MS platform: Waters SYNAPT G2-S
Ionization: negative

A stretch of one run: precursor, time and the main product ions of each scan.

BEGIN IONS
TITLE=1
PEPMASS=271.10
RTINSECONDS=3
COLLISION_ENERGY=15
96.963 118
113.119 55
136.888 118
136.942 66
137.939 153
142.057 101
159.922 49
165.881 59
179.933 73
181.825 70
192.875 181
200.885 104
206.905 73
207.868 139
207.961 66
208.872 999
209.882 662
210.883 209
211.870 56
225.862 153
226.884 355
226.891 60
227.892 73
227.901 87
228.848 77
228.888 125
228.900 122
239.839 63
243.870 108
254.878 87
END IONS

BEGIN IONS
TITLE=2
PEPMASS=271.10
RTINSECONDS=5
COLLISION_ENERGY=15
68.886 51
93.039 70
136.942 366
145.905 121
147.898 113
157.897 80
162.915 84
162.937 165
171.839 55
191.873 121
206.879 201
207.868 179
208.872 999
209.882 300
210.868 70
211.873 119
211.879 64
221.985 110
224.841 102
225.876 128
225.892 176
226.881 221
226.887 305
227.257 70
227.881 105
227.885 44
227.894 62
228.902 165
229.265 91
229.888 73
238.806 77
END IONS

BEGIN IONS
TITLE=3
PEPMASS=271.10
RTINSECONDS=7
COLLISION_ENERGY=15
51.068 82
61.023 82
136.942 112
140.876 123
153.869 123
155.895 129
166.872 141
168.051 100
178.917 165
206.834 170
206.909 153
207.888 159
208.873 393
208.879 471
208.892 123
209.882 999
209.892 194
210.862 206
210.888 288
211.879 189
211.884 129
223.883 153
224.870 159
225.858 165
226.886 977
227.893 476
228.900 335
229.881 153
231.189 205
236.747 212
243.874 82
END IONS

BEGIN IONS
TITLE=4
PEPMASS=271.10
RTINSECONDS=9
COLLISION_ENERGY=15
54.067 75
136.943 201
138.898 98
138.933 90
147.900 124
148.904 111
156.877 64
158.924 149
160.895 73
180.139 77
182.894 64
185.029 64
192.879 166
193.876 68
208.874 999
209.873 226
209.881 270
210.865 90
210.889 448
211.876 290
222.839 94
226.865 85
226.885 380
227.892 410
228.901 295
228.907 170
230.897 64
234.893 77
236.849 68
243.873 81
END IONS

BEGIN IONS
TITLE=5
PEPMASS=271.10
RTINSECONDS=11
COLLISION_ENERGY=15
89.969 79
102.026 66
136.887 110
136.944 101
139.897 162
147.896 75
154.950 66
162.953 83
164.877 110
190.880 110
193.875 105
196.921 79
200.868 83
206.880 294
207.863 79
208.872 999
208.879 261
209.870 294
210.862 184
210.878 105
213.108 162
213.128 75
218.054 75
224.840 224
224.890 167
225.881 88
226.885 533
226.907 272
227.890 136
227.896 264
228.840 79
228.877 132
228.891 220
228.898 197
228.918 70
267.171 75
END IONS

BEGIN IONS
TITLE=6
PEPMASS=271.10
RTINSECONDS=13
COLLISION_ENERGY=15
83.006 78
85.983 94
132.932 120
137.940 188
138.916 162
139.931 84
140.876 120
145.899 105
158.899 114
160.928 152
163.899 157
192.876 162
199.872 183
206.875 216
207.864 162
207.868 433
208.874 999
209.875 382
209.888 204
211.872 575
214.185 120
217.878 110
218.873 204
224.877 115
224.892 84
225.862 78
226.888 178
227.880 209
227.893 407
227.901 180
228.020 136
228.146 73
228.884 131
228.903 256
229.881 178
235.849 183
END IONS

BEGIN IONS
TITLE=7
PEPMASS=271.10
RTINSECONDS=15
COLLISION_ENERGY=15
84.940 143
102.949 135
114.975 206
115.925 224
135.919 269
136.941 637
137.939 296
138.915 672
152.901 125
158.904 179
166.873 269
174.128 143
176.911 278
182.845 340
191.870 251
192.877 215
200.992 314
208.868 799
208.879 917
209.873 912
210.891 161
211.869 879
226.886 999
226.891 458
226.914 224
227.893 269
228.023 215
228.901 332
252.842 125
END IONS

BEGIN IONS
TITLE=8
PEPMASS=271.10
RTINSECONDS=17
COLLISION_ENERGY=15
118.945 165
136.942 102
139.902 58
154.953 67
178.891 109
180.793 53
182.887 84
192.876 116
197.895 49
207.882 70
208.874 999
209.843 77
209.875 71
209.881 132
210.887 28
210.894 151
211.827 53
211.866 95
211.877 116
212.016 70
212.870 137
215.889 147
219.255 203
224.848 73
226.883 512
226.908 74
227.837 81
227.891 161
228.895 372
228.903 292
228.993 77
229.886 49
252.882 67
END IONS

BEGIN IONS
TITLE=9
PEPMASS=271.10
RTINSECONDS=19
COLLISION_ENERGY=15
75.034 138
84.943 119
98.999 325
116.871 119
118.944 278
122.944 174
136.942 166
136.953 151
137.942 436
142.878 246
150.896 119
152.925 412
153.885 238
159.893 238
168.895 491
190.793 111
191.078 111
192.876 357
192.884 143
194.879 317
207.866 111
208.854 159
208.875 999
209.843 135
210.887 516
211.869 166
211.895 222
225.878 166
226.885 698
227.890 532
227.896 183
228.898 166
229.881 198
END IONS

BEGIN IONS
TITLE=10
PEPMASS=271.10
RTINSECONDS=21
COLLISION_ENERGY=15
51.064 114
71.015 297
126.024 122
136.944 145
148.898 160
150.941 343
156.960 130
160.917 145
170.222 350
177.913 290
178.910 213
196.868 168
207.868 396
208.870 473
208.876 999
209.873 101
209.879 292
209.888 262
209.895 206
210.872 114
210.890 152
211.867 751
211.875 408
215.947 107
217.275 107
224.891 221
226.886 892
227.890 183
228.888 290
228.903 389
229.882 130
234.827 145
267.811 114
END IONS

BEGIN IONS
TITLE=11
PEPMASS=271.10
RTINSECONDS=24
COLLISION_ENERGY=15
120.926 87
138.912 93
147.898 255
158.909 132
164.879 78
200.867 93
206.002 73
208.873 999
209.871 207
209.879 248
209.884 276
210.869 73
210.885 199
210.892 299
224.886 78
224.907 83
226.884 594
227.893 137
228.900 176
238.808 132
248.906 98
END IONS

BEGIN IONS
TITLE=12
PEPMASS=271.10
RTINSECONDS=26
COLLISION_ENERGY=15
136.940 535
136.944 391
138.901 225
138.914 168
149.892 255
151.026 117
156.909 139
156.953 182
160.199 262
160.891 197
168.872 175
170.877 219
180.832 226
182.890 387
184.852 211
191.874 306
192.877 109
193.874 131
208.874 999
209.876 148
209.884 493
211.869 500
211.876 185
211.891 182
212.873 168
212.988 146
216.882 124
224.844 146
226.092 233
226.883 649
226.894 496
227.890 241
228.899 488
228.903 430
259.245 102
END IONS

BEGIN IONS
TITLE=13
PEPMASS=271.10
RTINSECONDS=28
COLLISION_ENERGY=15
62.993 55
65.013 51
136.939 161
138.914 140
138.920 217
139.900 123
154.953 417
166.875 62
176.882 150
186.886 103
191.871 137
192.881 127
193.827 127
206.890 85
206.906 82
208.877 999
209.873 61
209.879 83
209.884 105
210.882 58
210.990 140
211.866 87
211.872 82
211.886 96
225.862 150
225.875 191
226.886 701
227.891 75
228.892 138
228.901 290
238.879 68
249.279 51
252.885 65
END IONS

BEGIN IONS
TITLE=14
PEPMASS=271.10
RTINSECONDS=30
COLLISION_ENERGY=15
92.999 205
114.992 67
118.942 63
120.937 71
130.942 155
136.942 96
137.942 63
138.913 63
146.910 79
149.906 63
152.901 88
154.953 67
158.987 150
164.838 138
178.911 79
180.871 75
180.901 75
182.845 92
183.896 79
199.956 134
203.150 96
203.830 150
206.877 280
208.875 999
209.882 381
210.881 88
210.886 384
217.918 75
224.850 88
225.877 84
226.885 321
226.892 110
227.893 456
228.903 322
230.891 84
234.894 192
END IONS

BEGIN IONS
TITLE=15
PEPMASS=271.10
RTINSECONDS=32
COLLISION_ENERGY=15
136.883 93
136.944 63
138.916 113
146.830 41
148.906 70
151.990 104
154.863 46
154.957 252
155.934 46
158.900 78
176.859 46
191.871 119
192.882 58
206.882 215
208.873 999
209.843 96
209.884 258
210.863 104
210.871 64
210.890 162
211.873 162
211.981 55
217.091 72
218.139 46
224.891 81
226.882 365
227.887 80
227.895 277
228.902 258
243.873 81
268.799 171
END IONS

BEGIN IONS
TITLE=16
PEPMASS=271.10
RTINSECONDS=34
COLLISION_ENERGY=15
83.886 100
91.906 159
136.944 135
156.899 135
166.872 117
192.870 211
192.881 88
204.878 112
207.868 159
208.873 999
208.879 903
211.871 264
216.885 117
224.890 540
226.881 493
227.880 235
227.893 758
END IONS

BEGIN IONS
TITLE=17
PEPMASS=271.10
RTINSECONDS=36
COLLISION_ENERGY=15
57.957 40
115.926 105
120.022 54
129.947 71
136.942 168
138.915 216
139.944 99
152.921 65
156.897 51
158.964 40
160.895 114
161.889 116
172.126 47
175.846 57
183.874 119
202.884 196
207.865 122
208.874 999
208.991 60
209.873 62
209.882 184
210.862 45
210.873 71
211.870 182
211.889 196
217.879 45
224.900 54
226.887 505
227.860 43
227.885 159
227.896 105
228.881 97
228.886 72
234.871 48
238.806 45
256.839 62
END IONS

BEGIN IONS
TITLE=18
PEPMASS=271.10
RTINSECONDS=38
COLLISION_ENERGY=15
96.974 37
136.940 134
139.949 37
146.968 27
147.894 35
154.952 69
158.902 34
193.876 78
203.860 27
206.875 118
207.865 71
208.874 999
209.885 125
210.890 94
210.913 42
211.827 34
211.869 58
224.864 28
224.894 69
226.885 316
227.887 36
227.894 77
228.849 30
228.900 128
228.907 45
254.911 44
END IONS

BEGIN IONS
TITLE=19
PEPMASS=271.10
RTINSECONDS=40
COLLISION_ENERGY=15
85.122 37
89.107 40
90.905 51
134.899 56
136.942 230
138.910 48
138.954 48
145.103 78
156.901 59
167.877 142
180.900 69
207.883 150
208.873 999
208.894 54
209.881 271
210.868 64
210.887 56
211.870 112
211.875 81
226.885 596
227.850 83
227.882 118
228.894 51
228.901 65
229.884 59
234.095 40
238.114 75
242.144 91
242.912 46
244.283 40
END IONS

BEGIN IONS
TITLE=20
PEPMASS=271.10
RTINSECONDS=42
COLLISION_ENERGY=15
116.943 68
136.942 146
158.005 268
175.889 92
180.920 61
191.871 108
205.875 180
206.878 68
208.874 999
209.876 172
209.882 391
210.878 41
210.888 322
211.871 47
211.887 71
212.891 132
216.884 85
218.882 88
226.885 190
227.893 295
228.896 81
END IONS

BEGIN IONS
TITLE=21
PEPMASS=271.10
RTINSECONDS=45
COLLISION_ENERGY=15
62.089 73
87.886 73
136.936 335
141.871 99
142.853 78
153.895 78
159.910 162
162.938 152
172.865 84
181.830 110
204.904 193
208.863 363
208.869 999
208.880 209
209.866 210
209.875 226
210.866 78
210.883 162
211.886 199
212.859 207
212.866 100
225.896 120
226.876 402
226.883 104
227.063 272
227.887 439
228.870 329
228.893 84
END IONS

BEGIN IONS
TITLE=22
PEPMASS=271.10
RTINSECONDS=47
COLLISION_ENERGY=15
136.936 174
138.878 61
147.892 230
150.907 122
154.945 82
164.874 78
166.867 122
175.820 200
202.884 126
205.867 65
206.902 135
208.867 999
209.864 213
209.868 227
209.877 165
210.866 134
210.874 103
223.244 91
224.881 65
225.854 78
226.875 387
227.879 122
228.880 130
228.896 821
229.873 374
230.162 65
256.834 122
END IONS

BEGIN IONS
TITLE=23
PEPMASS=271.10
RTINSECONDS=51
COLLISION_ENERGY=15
65.886 40
96.051 40
111.060 56
136.937 152
140.875 93
148.902 152
150.894 62
159.893 132
176.913 93
180.903 45
182.861 62
185.884 65
191.878 42
206.873 79
206.893 71
208.867 999
209.868 169
209.874 249
210.864 65
210.882 113
211.860 150
211.865 104
224.883 45
226.877 298
226.884 242
227.788 56
227.863 51
227.879 142
227.888 57
227.986 40
228.883 116
229.874 45
234.885 45
END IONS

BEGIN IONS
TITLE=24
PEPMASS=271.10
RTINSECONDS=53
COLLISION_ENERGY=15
55.952 54
56.944 64
96.933 66
112.919 73
139.927 146
141.099 58
141.851 58
148.898 54
157.847 54
158.887 100
166.864 92
188.892 89
192.868 69
193.863 89
193.873 100
194.860 85
196.864 85
205.139 81
208.867 999
208.872 327
209.855 54
209.875 239
209.914 58
210.192 54
210.871 220
210.883 251
216.874 73
218.859 96
226.873 282
226.880 507
227.886 266
228.894 96
229.875 108
233.825 77
254.784 177
END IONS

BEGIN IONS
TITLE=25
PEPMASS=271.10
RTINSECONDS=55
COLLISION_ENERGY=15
119.936 128
136.936 567
138.912 149
145.998 168
147.891 110
148.901 136
149.906 155
153.820 97
154.944 129
158.887 103
177.904 271
192.873 259
195.858 297
202.852 149
208.863 459
209.866 351
209.877 999
210.862 149
210.882 123
211.861 614
211.869 97
214.926 129
224.882 97
226.877 808
227.887 362
228.885 123
235.814 97
237.747 168
252.842 149
END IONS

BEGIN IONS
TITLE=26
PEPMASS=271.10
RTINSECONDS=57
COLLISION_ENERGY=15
78.960 93
96.895 78
101.930 61
102.948 217
131.104 61
136.936 147
166.915 270
183.887 351
196.928 70
206.871 184
208.868 999
209.875 294
210.868 392
211.865 213
215.862 106
218.123 123
226.878 548
227.876 114
227.883 64
228.874 102
228.887 83
228.893 56
238.137 290
243.858 127
243.865 61
249.808 61
252.855 70
END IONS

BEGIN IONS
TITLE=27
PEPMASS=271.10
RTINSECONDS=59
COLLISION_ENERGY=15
70.999 999
86.991 108
86.994 118
110.095 60
114.988 503
114.992 394
138.936 64
138.944 135
149.042 64
155.969 60
157.001 92
158.979 89
159.977 184
159.989 60
165.905 117
180.879 53
180.917 74
193.875 81
206.847 113
208.858 207
208.867 218
208.875 235
209.864 57
211.249 60
211.826 78
211.877 50
226.876 333
227.886 53
228.890 145
229.085 50
229.867 131
229.910 106
END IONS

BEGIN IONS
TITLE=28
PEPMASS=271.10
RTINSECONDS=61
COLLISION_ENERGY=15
70.999 296
72.001 32
72.997 19
83.984 11
86.993 23
88.991 13
110.977 15
114.989 999
115.990 139
116.987 60
126.987 10
130.983 21
154.968 12
155.967 10
158.892 16
158.978 349
159.978 70
159.984 24
164.946 12
170.965 14
171.963 11
END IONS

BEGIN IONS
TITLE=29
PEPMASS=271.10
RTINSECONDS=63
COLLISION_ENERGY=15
70.001 13
70.999 289
71.106 12
71.998 16
72.998 21
86.993 16
99.942 27
113.010 12
114.989 999
115.990 149
116.986 80
129.003 12
131.984 13
133.998 12
137.060 24
158.948 21
158.979 385
159.980 71
160.974 12
178.116 15
182.907 11
183.896 13
197.912 12
198.959 13
199.961 41
209.875 13
228.910 21
228.966 13
END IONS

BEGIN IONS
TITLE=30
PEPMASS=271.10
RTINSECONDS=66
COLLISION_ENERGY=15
99.066 155
102.945 155
114.992 504
115.920 999
116.928 136
171.957 369
184.917 145
191.848 136
206.899 927
208.869 281
229.161 155
230.858 145
249.739 155
255.069 136
END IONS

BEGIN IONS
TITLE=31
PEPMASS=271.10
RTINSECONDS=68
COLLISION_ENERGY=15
58.068 237
115.918 311
116.979 570
136.099 328
138.910 999
198.099 393
208.866 802
END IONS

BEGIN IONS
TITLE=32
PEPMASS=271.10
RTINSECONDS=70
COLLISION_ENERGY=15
104.923 28
127.964 75
136.935 354
137.936 52
138.909 47
138.940 81
148.900 30
151.922 80
157.889 40
159.890 37
176.897 95
191.864 111
203.102 57
206.871 35
207.858 173
207.913 60
208.868 999
208.887 183
209.865 44
209.874 240
210.861 33
210.886 39
219.915 32
226.878 599
226.900 96
227.872 35
227.889 57
228.110 31
228.878 96
228.893 50
229.878 33
230.888 42
243.863 43
254.862 38
256.870 32
256.883 37
END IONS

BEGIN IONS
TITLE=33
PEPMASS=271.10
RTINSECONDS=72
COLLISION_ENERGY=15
99.929 84
116.926 212
116.932 46
135.930 48
136.937 338
138.933 61
154.000 58
154.947 106
157.002 91
157.901 51
159.891 448
160.890 54
160.897 62
186.929 56
189.867 69
192.873 77
196.901 60
206.872 103
208.868 999
209.865 54
209.880 70
211.856 79
211.875 98
212.884 60
219.860 66
221.860 46
224.867 73
226.878 394
227.885 74
228.891 269
238.882 48
243.297 55
246.847 94
247.846 46
252.863 72
256.871 163
END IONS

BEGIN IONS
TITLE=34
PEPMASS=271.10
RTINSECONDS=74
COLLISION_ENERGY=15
99.927 59
136.938 69
136.988 87
137.034 49
138.944 64
147.893 146
154.945 176
157.899 52
159.906 49
162.945 82
163.944 55
174.893 139
177.907 69
179.907 67
192.871 146
207.855 59
208.867 999
208.932 59
209.074 69
209.867 61
209.875 194
210.863 70
210.870 127
210.884 156
215.758 79
224.884 194
225.864 70
226.868 157
226.877 198
226.898 75
228.876 69
228.892 161
229.876 57
252.857 65
252.876 248
256.875 79
END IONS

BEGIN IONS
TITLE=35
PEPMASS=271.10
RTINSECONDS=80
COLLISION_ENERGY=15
130.965 130
132.045 123
133.036 77
133.074 81
136.940 77
145.077 84
148.077 201
149.080 103
154.949 103
158.960 148
159.907 97
172.054 79
174.896 134
175.061 73
177.904 137
179.157 196
184.077 117
185.049 68
189.107 70
202.054 103
204.967 103
208.867 999
209.876 198
210.883 97
213.049 148
213.072 148
214.058 103
214.099 81
226.879 121
227.885 81
227.958 75
228.886 167
230.098 121
245.069 95
252.876 81
255.111 75
END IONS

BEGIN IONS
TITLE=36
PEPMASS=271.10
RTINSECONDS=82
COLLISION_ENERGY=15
84.939 194
90.971 230
98.030 163
99.927 138
111.044 225
118.939 163
138.909 189
145.028 204
148.078 179
150.892 148
151.923 153
158.962 163
173.883 158
174.897 225
179.924 337
185.054 240
192.869 158
194.958 174
196.947 179
206.872 169
207.862 317
208.867 371
208.871 188
209.860 143
209.878 691
211.875 373
214.070 143
226.877 999
228.884 404
228.891 511
236.963 143
238.875 153
239.058 286
245.105 189
252.872 220
253.055 271
END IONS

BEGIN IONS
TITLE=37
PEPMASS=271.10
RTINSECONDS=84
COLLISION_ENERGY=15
76.971 297
107.983 225
127.868 279
130.968 315
136.937 405
137.939 186
139.007 288
145.913 414
147.892 423
150.895 234
151.065 261
152.891 504
154.898 243
158.959 468
162.908 207
168.867 369
171.857 405
173.056 279
176.046 279
184.874 288
204.963 414
206.831 261
207.858 225
208.867 999
209.875 234
210.875 261
217.128 621
217.921 234
224.882 207
226.879 441
228.885 342
233.893 405
251.878 243
254.868 468
255.118 180
260.143 306
END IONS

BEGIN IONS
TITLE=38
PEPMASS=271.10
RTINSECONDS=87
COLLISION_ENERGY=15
85.945 205
88.992 180
92.928 287
110.906 123
134.898 197
141.869 999
144.869 319
145.068 172
148.865 672
152.889 229
154.881 147
154.900 500
154.907 197
163.870 147
166.864 279
169.868 139
170.886 262
174.864 295
178.905 475
181.011 180
199.884 442
200.857 131
201.879 123
204.839 147
204.879 208
204.885 418
205.844 123
205.852 205
208.866 418
209.865 360
210.871 254
217.871 147
227.883 123
234.838 205
241.887 197
257.896 139
END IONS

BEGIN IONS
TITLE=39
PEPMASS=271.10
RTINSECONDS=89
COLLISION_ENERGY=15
102.945 321
110.908 491
112.903 369
114.902 180
125.879 359
134.037 170
144.869 999
144.874 241
146.867 501
147.892 208
148.863 161
150.895 161
158.890 274
158.954 180
166.866 463
168.861 501
174.861 312
178.876 274
192.845 170
198.909 265
200.907 378
201.833 208
203.849 246
206.879 340
207.028 180
209.878 198
210.869 198
216.874 216
219.869 274
227.831 208
233.861 350
234.881 208
236.960 397
237.920 170
252.851 416
253.866 208
END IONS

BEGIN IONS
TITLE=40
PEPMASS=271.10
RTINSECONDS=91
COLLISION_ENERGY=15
116.930 439
125.871 453
125.875 326
127.868 297
129.940 226
141.866 487
143.863 594
144.007 273
144.872 582
146.865 297
147.891 237
157.903 320
163.884 214
167.874 463
168.863 249
189.833 712
190.918 356
191.863 332
192.869 284
196.913 249
200.854 237
208.864 843
209.877 439
210.818 700
211.823 297
216.872 999
216.877 361
219.856 511
227.884 689
231.103 332
234.842 320
235.884 261
237.922 320
254.791 226
254.849 594
254.872 332
END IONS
